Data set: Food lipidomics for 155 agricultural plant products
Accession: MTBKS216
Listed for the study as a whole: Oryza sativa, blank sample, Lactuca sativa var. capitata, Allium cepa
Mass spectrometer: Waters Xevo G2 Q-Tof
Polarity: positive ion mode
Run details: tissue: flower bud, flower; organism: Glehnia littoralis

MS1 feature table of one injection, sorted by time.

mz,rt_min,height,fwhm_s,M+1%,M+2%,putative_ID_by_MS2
528.480,5.74,3.5e3,10,33,-,
842.667,5.79,2.3e4,14,55,21,PC 40:2; C48H92NO8P [M+H]+
814.629,5.79,1.6e4,8,53,-,PE 41:2; C46H88NO8P [M+H]+
816.647,5.79,5.2e3,12,39,-,
1004.764,5.79,2.0e3,10,-,-,
614.572,5.79,2.0e3,10,-,-,
854.682,5.83,1.7e4,6,69,-,
547.470,5.83,5.6e3,9,28,-,
684.648,5.87,2.1e4,7,50,-,
830.684,5.87,1.4e4,8,53,17,C51H92NO7+
654.636,5.87,1.2e4,8,50,-,
932.788,5.87,5.3e3,9,63,27,
517.295,5.90,1.8e4,7,33,-,
520.298,5.90,5.0e3,7,-,-,
682.638,5.90,2.2e3,11,-,-,
666.636,5.94,4.9e4,8,47,-,
696.648,5.94,9.6e3,8,46,-,
798.641,5.94,6.2e3,10,80,15,
856.699,5.96,1.1e5,8,55,20,*OCC1OC(OC2CCC3(C)C(=CCC4C3CCC3(C)C(C(C)CCC(CC)C(C)C)CCC43)C2)C(O)C(O)C1O with * = one 18:2 acyl chain; C53H90O7 [M+NH4]+
640.586,5.96,4.3e4,10,44,11,DG 36:1; C39H74O5 [M+NH4]+
341.305,5.96,9.1e3,11,-,-,
526.460,5.96,4.6e3,6,30,-,
623.560,5.96,3.5e3,8,30,-,
339.288,5.96,2.4e3,13,-,-,
692.524,5.96,1.9e3,35,-,-,
605.551,5.98,5.6e3,10,42,9,
980.767,5.98,3.2e3,7,-,-,
861.659,5.98,2.7e3,10,48,-,
786.610,5.98,1.9e3,17,-,-,
818.686,6.01,1.7e4,10,59,18,
913.711,6.01,4.3e3,9,-,-,
828.646,6.03,3.8e4,8,55,-,PE 42:2; C47H90NO8P [M+H]+
747.598,6.03,2.6e3,16,-,-,
830.680,6.06,3.3e4,7,57,-,
519.477,6.06,2.0e4,7,-,-,
667.605,6.06,6.3e3,7,-,-,
747.613,6.06,2.5e3,15,71,-,
395.364,6.06,2.1e3,8,-,-,
561.487,6.09,3.8e4,7,-,-,
844.690,6.09,3.8e3,14,59,-,
871.571,6.12,8.4e4,9,61,20,
668.654,6.12,2.5e4,7,44,-,
698.663,6.12,3.8e3,7,-,-,
832.699,6.18,9.9e4,7,56,18,Sitoindoside I; C51H90O7 [M+NH4]+
710.661,6.18,1.5e4,7,50,13,
397.383,6.18,1.3e4,7,-,-,C29H49+
680.653,6.18,9.8e3,4,38,-,
401.289,6.18,5.1e3,7,27,-,
837.656,6.21,2.9e3,8,52,-,
934.804,6.23,6.7e3,8,68,21,
858.713,6.26,1.8e4,7,63,22,C53H96NO7+
870.691,6.26,1.5e4,18,55,17,PC 42:2; C50H96NO8P [M+H]+
842.661,6.28,6.5e3,8,58,-,
888.759,6.28,3.9e3,5,50,-,
928.757,6.34,1.3e4,7,61,26,
970.791,6.34,2.0e3,8,44,23,
884.726,6.35,2.4e3,7,58,-,
969.781,6.35,2.0e3,6,-,-,
682.670,6.37,4.6e3,6,45,-,
712.678,6.37,2.4e3,5,-,-,
747.602,6.40,2.2e3,6,-,-,
860.728,6.41,3.0e3,4,56,21,
886.683,6.41,3.7e3,4,-,-,
846.714,6.42,3.3e3,7,76,-,
887.704,6.42,2.1e3,6,-,-,
694.666,6.42,7.4e3,6,55,-,
872.715,6.42,2.8e3,3,-,-,
913.762,6.43,3.7e3,9,-,-,
915.784,6.44,3.0e3,4,-,-,
932.786,6.44,3.0e3,4,-,-,
912.760,6.44,6.1e3,9,-,-,
668.615,6.46,2.8e3,4,-,-,
872.569,6.46,2.1e3,2,-,-,
553.436,6.47,3.0e3,20,38,-,
949.783,6.47,2.2e3,5,-,-,
948.779,6.50,2.9e3,8,-,-,
716.514,6.50,2.2e3,4,-,-,
718.533,6.50,2.2e3,15,-,-,
888.759,6.51,2.3e3,2,-,-,
391.283,6.51,2.1e3,46,-,-,
769.620,6.52,2.1e3,4,-,-,
856.674,6.52,4.1e3,5,-,-,
858.709,6.52,3.2e3,6,64,-,
886.739,6.53,3.7e3,4,-,-,
694.632,6.54,7.7e3,4,47,12,
716.520,6.55,2.6e3,44,-,-,
749.619,6.55,2.6e3,6,-,-,
914.775,6.57,1.3e4,5,-,-,C57H104NO7+
916.779,6.57,3.1e3,8,-,-,
904.755,6.58,8.1e3,6,58,22,
871.683,6.59,2.6e3,12,-,-,
890.772,6.61,8.9e3,7,49,14,
696.681,6.61,3.7e3,4,53,23,
884.706,6.62,2.7e3,9,-,-,
889.760,6.63,5.0e3,16,-,-,
872.699,6.63,2.5e3,20,-,-,
860.727,6.64,1.2e4,5,52,18,C53H98NO7+
888.701,6.68,1.3e4,6,60,-,C57H94NO6+
971.795,6.68,2.9e3,8,-,-,
930.770,6.69,2.4e4,8,66,26,
